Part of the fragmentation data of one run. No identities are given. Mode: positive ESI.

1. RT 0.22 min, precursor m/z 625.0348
```
393.971 | 54
455.988 | 46
475.993 | 45
477.989 | 62
540.006 | 167
541.010 | 61
558.015 | 52
622.028 | 999
623.031 | 375
```

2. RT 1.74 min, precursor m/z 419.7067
```
86.093 | 281
110.070 | 217
120.081 | 999
129.099 | 227
147.114 | 253
157.096 | 230
161.094 | 266
169.137 | 289
173.130 | 348
175.119 | 511
```

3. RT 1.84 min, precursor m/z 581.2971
```
120.080 | 269
157.060 | 199
171.113 | 201
197.130 | 303
202.084 | 999
261.155 | 329
268.127 | 220
273.118 | 719
457.277 | 264
501.336 | 235
```

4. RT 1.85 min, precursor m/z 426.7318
```
110.071 | 999
129.102 | 395
136.078 | 562
141.102 | 463
157.134 | 314
169.098 | 510
187.145 | 322
239.113 | 458
282.183 | 337
356.194 | 332
```

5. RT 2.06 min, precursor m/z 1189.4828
```
337.251 | 111
462.267 | 999
463.270 | 242
478.261 | 199
480.277 | 589
481.280 | 154
498.287 | 536
499.290 | 135
514.282 | 115
516.297 | 115
```

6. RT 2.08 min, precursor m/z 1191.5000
```
337.252 | 109
462.267 | 999
463.270 | 284
480.277 | 692
481.279 | 175
498.288 | 604
499.290 | 187
516.298 | 154
1013.575 | 110
1031.584 | 125
```

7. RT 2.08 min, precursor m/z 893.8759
```
337.252 | 202
462.267 | 999
463.270 | 285
464.267 | 80
478.260 | 60
480.277 | 365
481.280 | 110
498.287 | 230
499.289 | 69
516.298 | 52
```

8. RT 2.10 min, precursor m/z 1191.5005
```
337.252 | 108
462.267 | 999
463.270 | 289
480.277 | 767
481.280 | 213
498.288 | 601
499.291 | 178
516.298 | 122
1013.575 | 103
1031.587 | 115
```

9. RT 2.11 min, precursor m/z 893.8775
```
319.240 | 57
337.252 | 271
338.254 | 58
462.267 | 999
463.269 | 336
464.267 | 81
480.277 | 452
481.278 | 132
498.286 | 238
499.289 | 60
```

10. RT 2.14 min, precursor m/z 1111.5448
```
337.252 | 165
462.266 | 999
463.269 | 302
480.276 | 799
481.279 | 236
482.279 | 83
498.287 | 478
499.292 | 135
516.295 | 103
1031.586 | 81
```

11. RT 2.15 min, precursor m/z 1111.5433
```
337.252 | 180
462.267 | 999
463.270 | 289
464.265 | 89
478.261 | 84
480.276 | 885
481.280 | 213
482.279 | 85
498.287 | 469
499.290 | 124
```

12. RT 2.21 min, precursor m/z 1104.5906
```
343.165 | 141
467.240 | 48
591.317 | 999
592.319 | 287
593.328 | 142
```

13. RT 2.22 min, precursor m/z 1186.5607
```
343.164 | 115
591.317 | 999
592.319 | 360
593.329 | 169
594.332 | 47
```

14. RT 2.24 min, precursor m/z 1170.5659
```
343.164 | 143
462.265 | 91
480.279 | 60
498.286 | 56
591.316 | 999
592.318 | 376
593.328 | 165
594.332 | 57
```

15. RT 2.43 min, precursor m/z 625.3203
```
180.102 | 54
206.082 | 102
477.989 | 69
540.005 | 151
558.018 | 53
622.028 | 999
623.030 | 292
```

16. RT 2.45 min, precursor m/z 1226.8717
```
337.253 | 44
355.264 | 648
356.267 | 153
373.274 | 999
374.277 | 232
391.284 | 154
392.288 | 47
817.580 | 50
```

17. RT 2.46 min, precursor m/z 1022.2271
```
337.252 | 84
355.263 | 859
356.266 | 249
373.273 | 999
374.277 | 260
391.283 | 132
392.286 | 40
```

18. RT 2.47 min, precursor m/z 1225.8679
```
337.253 | 42
355.264 | 536
356.267 | 110
373.275 | 999
374.278 | 245
391.284 | 133
```

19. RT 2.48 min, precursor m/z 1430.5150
```
353.246 | 91
355.263 | 387
356.266 | 114
373.273 | 999
374.275 | 311
389.264 | 105
391.284 | 174
392.288 | 60
407.278 | 59
817.577 | 148
```

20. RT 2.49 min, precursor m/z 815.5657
```
335.238 | 163
353.248 | 758
354.251 | 173
355.264 | 999
356.267 | 166
371.259 | 390
373.274 | 639
374.277 | 122
389.269 | 355
407.279 | 112
```

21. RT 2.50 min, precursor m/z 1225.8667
```
353.248 | 417
354.251 | 174
355.263 | 587
371.258 | 360
373.274 | 999
374.277 | 302
389.269 | 603
390.272 | 228
407.279 | 540
408.282 | 203
```

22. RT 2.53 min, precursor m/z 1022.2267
```
337.253 | 67
355.264 | 669
356.267 | 158
373.274 | 999
374.277 | 252
391.285 | 654
392.287 | 158
817.579 | 47
```

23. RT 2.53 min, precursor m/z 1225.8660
```
337.253 | 51
355.264 | 463
356.267 | 111
373.274 | 999
374.277 | 207
391.284 | 818
392.288 | 188
407.278 | 46
817.580 | 118
818.583 | 53
```

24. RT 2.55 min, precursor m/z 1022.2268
```
337.252 | 73
355.264 | 647
356.267 | 144
373.274 | 999
374.277 | 234
391.284 | 635
392.287 | 144
```

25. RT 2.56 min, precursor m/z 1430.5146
```
337.252 | 47
355.263 | 457
356.267 | 116
373.274 | 921
374.277 | 274
391.284 | 999
392.288 | 267
407.278 | 52
817.580 | 257
818.583 | 120
```

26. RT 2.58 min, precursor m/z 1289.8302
```
355.263 | 518
356.266 | 181
371.257 | 144
373.274 | 999
374.276 | 285
389.267 | 176
391.283 | 855
392.288 | 190
407.279 | 236
413.303 | 129
```

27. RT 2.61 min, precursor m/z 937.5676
```
355.262 | 347
356.266 | 80
373.272 | 999
374.276 | 230
395.293 | 193
397.307 | 68
413.304 | 826
414.309 | 276
415.317 | 90
431.310 | 54
```

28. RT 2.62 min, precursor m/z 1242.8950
```
355.264 | 190
356.267 | 46
373.275 | 999
374.278 | 224
391.285 | 84
426.322 | 481
427.324 | 109
799.570 | 43
817.581 | 290
818.584 | 125
```

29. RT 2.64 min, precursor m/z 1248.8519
```
355.264 | 342
356.266 | 199
373.274 | 676
374.277 | 553
426.321 | 474
427.324 | 386
431.277 | 999
432.279 | 247
818.583 | 278
839.562 | 267
```

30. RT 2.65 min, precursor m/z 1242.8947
```
355.264 | 374
356.267 | 93
373.274 | 999
374.277 | 211
391.284 | 114
426.322 | 910
427.324 | 198
799.571 | 51
817.580 | 392
818.584 | 209
```

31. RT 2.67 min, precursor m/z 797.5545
```
245.154 | 50
337.252 | 53
353.248 | 153
355.263 | 999
356.266 | 239
371.257 | 128
373.274 | 474
374.277 | 126
389.267 | 142
390.272 | 51
```

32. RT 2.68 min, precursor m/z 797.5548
```
337.252 | 56
353.248 | 140
355.263 | 999
356.266 | 227
357.276 | 90
371.258 | 145
373.274 | 487
374.277 | 89
389.268 | 178
390.273 | 54
```

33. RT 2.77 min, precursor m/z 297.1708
```
110.057 | 339
120.081 | 299
125.083 | 326
126.091 | 334
131.074 | 999
136.075 | 248
140.077 | 288
154.077 | 412
166.086 | 895
180.103 | 966
```

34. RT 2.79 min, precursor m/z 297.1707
```
106.065 | 308
110.059 | 318
120.080 | 383
124.076 | 345
131.073 | 999
138.091 | 375
164.069 | 373
166.087 | 889
180.101 | 977
181.104 | 406
```

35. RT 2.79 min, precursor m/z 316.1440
```
106.061 | 176
124.074 | 316
147.086 | 163
180.103 | 999
181.101 | 153
204.035 | 236
222.043 | 173
240.056 | 270
242.069 | 144
258.064 | 276
```

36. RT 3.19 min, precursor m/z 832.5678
```
268.265 | 75
299.258 | 999
300.261 | 199
357.279 | 117
358.278 | 61
379.225 | 110
401.342 | 68
422.266 | 250
440.277 | 596
441.279 | 145
```

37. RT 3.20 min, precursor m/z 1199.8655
```
415.283 | 999
416.286 | 238
433.292 | 196
434.296 | 53
807.573 | 143
808.576 | 85
```

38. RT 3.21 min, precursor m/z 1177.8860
```
339.269 | 84
357.281 | 999
358.283 | 428
359.286 | 43
375.290 | 276
376.293 | 54
785.592 | 205
786.596 | 97
```

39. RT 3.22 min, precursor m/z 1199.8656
```
415.282 | 999
416.286 | 230
433.292 | 208
434.294 | 61
807.573 | 153
808.575 | 74
```

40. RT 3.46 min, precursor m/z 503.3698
```
123.083 | 74
147.119 | 134
170.093 | 97
180.059 | 74
241.134 | 155
267.091 | 74
363.264 | 75
485.367 | 91
501.355 | 269
503.369 | 999
```

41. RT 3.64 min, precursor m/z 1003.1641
```
104.107 | 447
184.074 | 310
459.247 | 251
460.247 | 77
496.339 | 999
497.342 | 303
518.321 | 750
519.324 | 194
991.672 | 166
992.677 | 67
```

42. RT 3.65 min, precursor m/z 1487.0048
```
104.107 | 138
184.074 | 129
478.328 | 44
496.339 | 999
497.343 | 300
498.348 | 44
599.442 | 50
991.668 | 446
992.672 | 246
993.679 | 77
```

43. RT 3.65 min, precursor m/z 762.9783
```
86.097 | 44
104.106 | 326
184.074 | 999
459.246 | 260
478.324 | 91
515.310 | 73
515.816 | 48
518.322 | 179
519.327 | 63
762.974 | 62
```

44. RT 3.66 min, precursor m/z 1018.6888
```
104.107 | 143
184.074 | 999
185.077 | 57
496.339 | 462
497.343 | 151
518.320 | 103
519.324 | 81
522.354 | 316
523.358 | 104
1018.688 | 81
```

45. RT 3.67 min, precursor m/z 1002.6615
```
104.106 | 335
184.074 | 510
459.247 | 280
478.331 | 95
496.340 | 999
497.341 | 288
518.322 | 910
519.326 | 395
991.672 | 147
992.674 | 105
```

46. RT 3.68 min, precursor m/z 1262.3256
```
104.108 | 565
184.073 | 283
459.247 | 246
496.341 | 469
518.321 | 999
519.327 | 345
520.332 | 105
544.333 | 154
1013.652 | 249
1014.656 | 201
```

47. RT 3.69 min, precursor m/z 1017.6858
```
104.107 | 129
184.075 | 999
459.248 | 83
496.340 | 523
497.341 | 128
518.321 | 165
519.323 | 77
522.355 | 324
523.359 | 80
1017.685 | 104
```

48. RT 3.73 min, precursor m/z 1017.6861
```
104.107 | 308
184.074 | 999
459.247 | 114
496.338 | 603
497.341 | 181
518.319 | 266
519.320 | 187
522.353 | 363
523.356 | 154
1017.683 | 144
```

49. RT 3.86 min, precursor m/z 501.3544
```
104.107 | 105
125.001 | 106
171.079 | 78
184.074 | 84
185.074 | 73
187.114 | 88
271.138 | 77
445.280 | 124
499.359 | 73
501.354 | 999
```

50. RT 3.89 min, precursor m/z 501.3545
```
105.108 | 55
147.115 | 50
173.099 | 50
180.093 | 49
197.135 | 62
267.139 | 51
445.263 | 92
499.282 | 72
499.347 | 80
501.354 | 999
```

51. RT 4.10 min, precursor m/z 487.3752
```
106.062 | 73
125.088 | 83
133.101 | 87
190.164 | 73
209.105 | 71
295.161 | 81
332.144 | 69
365.131 | 71
369.244 | 71
487.376 | 999
```

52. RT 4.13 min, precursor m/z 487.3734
```
98.989 | 68
120.062 | 72
123.081 | 80
128.957 | 68
137.129 | 72
157.059 | 76
181.116 | 74
207.117 | 125
244.135 | 70
487.377 | 999
```

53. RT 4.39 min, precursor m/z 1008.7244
```
104.106 | 311
184.072 | 72
487.279 | 405
488.284 | 105
489.292 | 54
524.375 | 65
525.372 | 45
546.353 | 999
547.355 | 273
548.357 | 105
```

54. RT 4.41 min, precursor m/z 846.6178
```
104.107 | 318
146.983 | 50
487.279 | 650
488.282 | 179
546.352 | 999
547.354 | 249
548.357 | 48
```

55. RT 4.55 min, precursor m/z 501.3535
```
92.061 | 30
104.108 | 32
123.120 | 26
147.076 | 21
288.281 | 23
337.269 | 34
349.678 | 28
443.252 | 21
499.343 | 26
501.354 | 999
```

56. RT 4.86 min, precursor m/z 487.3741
```
93.071 | 44
97.071 | 41
136.912 | 39
160.081 | 39
321.262 | 52
442.313 | 41
469.313 | 58
469.362 | 39
485.361 | 48
487.372 | 999
```

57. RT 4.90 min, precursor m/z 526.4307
```
104.105 | 212
105.106 | 154
125.001 | 257
133.087 | 212
155.005 | 78
184.046 | 99
184.074 | 999
327.199 | 183
523.300 | 105
524.371 | 80
```

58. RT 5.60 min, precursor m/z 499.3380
```
104.108 | 47
135.110 | 52
140.069 | 55
148.012 | 49
184.073 | 235
199.025 | 47
418.812 | 56
478.340 | 50
481.326 | 61
499.340 | 999
```

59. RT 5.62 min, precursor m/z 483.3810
```
95.086 | 45
139.038 | 43
165.092 | 72
187.073 | 34
192.113 | 46
199.112 | 34
321.277 | 54
355.240 | 37
453.372 | 41
483.380 | 999
```

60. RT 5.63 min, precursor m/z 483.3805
```
161.136 | 35
165.088 | 79
175.155 | 33
184.071 | 38
217.085 | 34
226.114 | 35
310.257 | 38
321.274 | 85
367.112 | 34
483.381 | 999
```

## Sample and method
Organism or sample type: Mus musculus
Instrument: impact
Run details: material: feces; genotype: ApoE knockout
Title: ApoE-Knockout Mice Hypoxia Antibiotics
